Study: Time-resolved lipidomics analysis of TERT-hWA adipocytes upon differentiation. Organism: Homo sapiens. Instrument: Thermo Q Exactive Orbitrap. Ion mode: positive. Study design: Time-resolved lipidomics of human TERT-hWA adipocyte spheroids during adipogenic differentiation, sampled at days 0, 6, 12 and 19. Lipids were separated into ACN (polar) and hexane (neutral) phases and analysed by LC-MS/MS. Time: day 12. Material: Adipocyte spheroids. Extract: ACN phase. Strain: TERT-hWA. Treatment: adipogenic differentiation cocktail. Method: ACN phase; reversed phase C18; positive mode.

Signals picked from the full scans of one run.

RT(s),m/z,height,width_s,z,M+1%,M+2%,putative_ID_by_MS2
44,310.223,2.8e5,16,-,-,-,
46,352.897,1.6e7,8,-,-,-,
46,342.869,1.5e7,10,-,-,-,
46,410.856,1.3e7,8,-,-,-,
46,284.910,1.1e7,10,-,-,-,
46,420.885,1.1e7,8,-,-,-,
46,400.827,1.1e7,10,-,-,-,
46,402.824,1.0e7,10,-,-,-,
46,261.131,9.7e6,8,1,10,-,
46,344.866,9.4e6,10,-,-,-,
46,392.795,9.3e6,10,-,-,-,
46,332.840,9.3e6,10,-,-,-,
46,362.926,9.3e6,8,1,4,-,
46,334.837,9.2e6,10,-,-,-,
46,274.881,9.1e6,10,-,-,-,
46,294.939,9.0e6,8,-,-,-,
46,324.808,8.8e6,10,-,-,-,
46,478.844,7.9e6,8,-,-,-,
46,390.798,7.9e6,10,-,-,-,
46,412.853,7.7e6,8,-,-,-,
46,468.815,7.0e6,8,-,-,-,
46,460.783,6.9e6,10,-,-,-,
46,470.812,6.2e6,8,-,-,-,
46,354.894,5.9e6,8,-,-,-,
46,276.878,5.8e6,10,-,-,-,
46,488.873,5.5e6,8,-,-,-,
46,430.914,5.4e6,8,-,-,-,
46,305.157,5.1e6,8,-,-,-,
46,536.802,4.7e6,8,-,-,-,
46,480.841,4.7e6,8,-,-,-,
46,528.771,4.7e6,8,-,-,-,
46,538.800,4.6e6,8,-,-,-,
46,546.831,4.5e6,8,-,-,-,
46,526.774,4.2e6,10,-,-,-,
46,404.821,3.4e6,10,-,-,-,
46,422.882,3.2e6,8,-,-,-,
46,286.907,3.0e6,10,-,-,-,
46,596.758,2.9e6,8,-,-,-,
46,349.183,2.9e6,8,-,-,-,
46,556.860,2.5e6,8,-,-,-,
46,548.828,2.5e6,8,-,-,-,
46,606.787,2.5e6,8,-,-,-,
46,498.901,2.4e6,8,-,-,-,
46,604.790,2.3e6,8,-,-,-,
46,614.818,2.2e6,8,-,-,-,
46,393.209,1.7e6,8,-,-,-,
46,490.869,1.6e6,8,-,-,-,
46,481.262,1.1e6,8,-,-,-,
46,437.236,1.0e6,8,-,-,-,
46,476.307,7.8e5,8,-,-,-,
46,388.254,7.8e5,13,-,-,-,
46,566.889,7.5e5,10,-,-,-,
46,432.281,7.5e5,13,-,-,-,
46,262.201,7.1e5,8,-,-,-,
46,284.184,5.1e5,16,-,-,-,
46,520.333,5.1e5,8,-,-,-,
46,378.900,4.0e5,13,-,-,-,
46,297.101,2.8e5,8,-,-,-,
46,481.400,2.7e5,8,-,-,-,
46,446.888,2.5e5,10,-,-,-,
49,275.147,1.3e6,8,-,-,-,
49,289.126,1.2e6,8,-,-,-,
49,300.202,1.0e6,11,-,-,-,
49,344.228,9.1e5,11,-,-,-,
49,319.173,8.2e5,8,-,-,-,
49,256.176,5.2e5,11,-,-,-,
49,259.115,4.4e5,8,-,-,-,
49,283.175,4.0e5,11,-,-,-,
49,310.913,3.4e5,13,-,-,-,
49,457.278,2.8e5,16,-,-,-,
49,258.110,2.7e5,13,-,-,-,
49,267.145,2.4e5,11,-,-,-,
52,261.075,6.3e6,8,1,10,-,
52,273.167,4.2e6,13,1,13,-,
52,267.157,2.6e6,16,1,12,-,
52,257.223,1.4e6,8,-,-,-,
52,251.186,1.2e6,8,-,-,-,C12H27O5+
52,331.209,1.2e6,13,-,-,-,
52,367.132,1.1e6,8,-,-,-,
52,301.141,7.2e5,22,1,16,-,
52,283.152,6.8e5,16,-,-,-,
52,257.136,6.3e5,13,-,-,-,
52,284.207,6.3e5,16,-,-,-,C12H30NO6+
52,346.184,4.8e5,8,-,-,-,
52,259.152,4.5e5,13,-,-,-,
52,335.125,4.3e5,22,-,-,-,
52,285.167,3.9e5,8,-,-,-,
52,309.167,3.7e5,11,-,-,-,
52,317.174,3.6e5,8,-,-,-,
52,251.126,3.6e5,16,-,-,-,
52,265.141,3.5e5,11,-,-,-,
52,309.127,3.4e5,8,-,-,-,
52,283.131,3.3e5,8,-,-,-,
52,416.286,3.3e5,8,-,-,-,
52,351.099,2.9e5,24,-,-,-,
52,298.223,2.6e5,8,-,-,-,
52,255.121,2.6e5,8,-,-,-,
52,295.152,2.4e5,19,-,-,-,
52,253.141,2.3e5,19,-,-,-,
52,271.152,2.3e5,11,-,-,-,
52,383.204,2.1e5,27,-,-,-,
55,299.110,1.7e6,11,-,-,-,
55,268.177,1.2e6,11,-,-,-,
55,269.136,9.3e5,19,-,-,-,
55,255.157,6.4e5,11,-,-,-,
55,315.178,3.6e5,11,-,-,-,
55,277.128,3.6e5,8,-,-,-,
55,384.296,3.5e5,8,-,-,-,
55,252.217,2.9e5,8,-,-,-,
55,293.173,2.5e5,16,-,-,-,
55,282.204,2.3e5,8,-,-,-,
55,291.157,2.1e5,11,-,-,-,
57,261.110,3.1e6,11,1,13,-,
57,451.165,1.7e6,11,1,18,-,
57,468.192,1.5e6,11,1,20,-,
57,473.147,8.0e5,8,-,-,-,
57,330.152,4.3e5,8,-,-,-,
60,299.270,2.3e6,8,-,-,-,C17H35N2O2+
60,379.246,8.1e5,11,-,-,-,C20H36NaO5+
60,279.094,6.6e5,11,-,-,-,
60,377.230,2.1e5,14,-,-,-,
63,263.082,2.8e6,8,1,14,-,
63,285.064,1.4e6,8,-,-,-,
63,372.066,1.2e6,8,-,-,-,
63,277.178,1.1e6,11,-,-,-,
63,374.063,1.1e6,8,-,-,-,
63,317.136,5.1e5,8,-,-,-,
63,323.147,4.7e5,8,-,-,-,
63,300.254,4.0e5,14,-,-,-,
63,284.056,3.8e5,8,-,-,-,
63,272.186,3.6e5,11,-,-,-,
63,348.990,3.1e5,14,-,-,-,
63,350.987,2.9e5,14,-,-,-,
65,327.008,1.9e6,11,-,-,-,
65,329.005,1.8e6,11,-,-,-,
65,318.191,7.8e5,11,-,-,-,C15H28NO6+
65,331.002,5.9e5,11,-,-,-,
65,375.337,5.6e5,8,1,24,-,C24H43N2O+
65,437.194,5.4e5,11,-,-,-,
65,453.168,4.8e5,14,-,-,-,
65,299.183,3.4e5,14,-,-,-,
65,300.217,2.1e5,17,-,-,-,
68,460.270,5.9e6,11,1,30,-,C26H38NO6+
68,432.239,3.5e6,11,-,-,-,
68,415.212,1.5e6,11,-,-,-,
68,337.105,7.9e5,8,-,-,-,
68,360.181,4.6e5,8,-,-,-,
68,271.188,3.5e5,11,-,-,-,
74,321.243,6.7e5,13,1,22,-,C20H33O3+
74,384.311,4.8e5,13,1,20,-,
74,361.235,4.5e5,19,-,-,-,
76,432.251,1.2e7,11,1,23,3,
76,387.193,4.9e6,11,1,21,3,
76,409.175,3.1e6,11,1,20,-,
76,404.220,3.0e6,11,1,21,-,
76,425.149,1.1e6,11,1,21,-,
76,290.269,6.1e5,11,1,16,-,
76,458.248,4.1e5,11,-,-,-,
76,343.296,3.9e5,13,1,18,-,C19H39N2O3+
76,375.199,3.1e5,13,-,-,-,
76,324.275,3.0e5,8,-,-,-,C16H38NO5+
76,307.248,2.9e5,8,-,-,-,C16H35O5+
76,418.235,2.6e5,11,-,-,-,
76,450.202,2.3e5,8,-,-,-,
79,257.100,7.5e5,11,-,-,-,
79,271.170,7.1e5,11,-,-,-,
79,272.259,6.3e5,14,1,15,-,C16H34NO2+
79,384.296,3.5e5,8,-,-,-,
79,259.115,2.2e5,8,-,-,-,
82,354.285,1.0e7,11,-,-,-,C17H40NO6+
82,372.136,1.6e6,11,1,22,-,
82,327.078,1.2e6,11,1,20,-,
82,382.317,1.1e6,8,-,-,-,
82,344.105,2.9e5,11,-,-,-,
84,304.300,5.3e5,13,1,18,-,C21H38N [M]+
84,360.311,3.4e5,13,1,19,-,
84,332.280,2.7e5,13,1,19,-,
84,352.285,2.1e5,21,-,-,-,
87,320.207,1.2e6,11,-,-,-,
87,348.238,1.1e6,11,-,-,-,
87,325.163,4.1e5,16,-,-,-,
90,392.186,7.4e5,8,-,-,-,
92,294.207,2.0e6,11,1,19,-,C17H28NO3+
92,322.238,2.0e6,11,1,20,-,
92,388.212,1.0e6,11,-,-,-,
92,343.154,4.5e5,11,-,-,-,C20H23O5+
92,360.181,3.5e5,11,-,-,-,
92,365.136,3.1e5,11,-,-,-,
92,271.115,2.5e5,11,-,-,-,
95,311.183,3.2e5,8,-,-,-,
98,313.285,1.3e6,8,-,-,-,C18H37N2O2+
98,267.196,1.2e6,11,-,-,-,C16H27O3+
100,313.143,4.0e8,8,1,21,2,
100,358.201,1.9e8,13,1,23,2,C21H28NO4+
100,335.125,8.3e7,11,1,21,2,
100,351.100,2.2e7,13,1,21,6,
100,330.170,1.3e7,8,1,18,-,
100,647.262,7.9e6,8,1,38,10,
100,344.186,2.9e6,11,1,21,-,C20H26NO4+
100,386.233,8.1e5,11,1,37,-,
